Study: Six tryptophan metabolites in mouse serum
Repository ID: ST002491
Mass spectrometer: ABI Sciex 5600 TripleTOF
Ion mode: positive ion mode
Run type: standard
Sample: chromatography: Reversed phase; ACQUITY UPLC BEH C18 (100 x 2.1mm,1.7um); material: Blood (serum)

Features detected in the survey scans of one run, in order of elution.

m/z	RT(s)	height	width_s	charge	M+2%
336.1308	528	2.0e2	24	-	-
459.2578	528	1.8e2	7	-	-
158.0033	528	1.2e2	19	-	-
191.1042	528	1.2e2	29	-	-
158.1540	528	9.7e1	29	-	-
184.9618	528	8.7e1	10	-	-
185.9859	528	7.0e1	14	-	-
301.1621	532	3.2e2	107	1	-
303.1211	532	3.0e2	10	-	-
387.2007	532	1.4e2	36	-	-
167.1065	532	6.1e1	21	-	-
172.9556	532	5.1e1	48	-	-
417.1653	535	2.8e2	19	1	-
265.1446	537	1.4e2	29	-	-
123.9648	537	1.3e2	14	-	-
275.1622	537	1.3e2	48	-	-
279.1587	537	1.2e2	95	-	-
256.0817	537	1.2e2	19	-	-
297.1680	537	1.1e2	33	-	-
333.1497	537	1.0e2	12	-	-
237.8665	537	7.5e1	45	-	-
512.3473	537	6.9e1	24	-	-
89.5064	537	6.7e1	24	-	-
225.1476	537	6.3e1	24	-	-
277.1416	537	5.9e1	14	-	-
782.5669	539	4.8e2	10	-	-
760.5760	539	3.7e2	10	-	-
316.1819	539	3.4e2	12	-	-
781.5590	539	3.4e2	12	-	-
133.9278	539	3.4e2	24	-	-
806.5681	539	3.2e2	12	-	-
327.1416	539	2.8e2	10	-	-
138.9766	539	2.5e2	74	-	-
293.1348	539	2.4e2	10	-	-
239.1251	539	2.4e2	12	-	-
401.2125	539	2.4e2	40	-	-
351.2380	539	2.4e2	14	-	-
313.1437	539	2.2e2	33	-	-
140.9958	539	2.2e2	24	-	-
296.8648	539	1.9e2	12	-	-
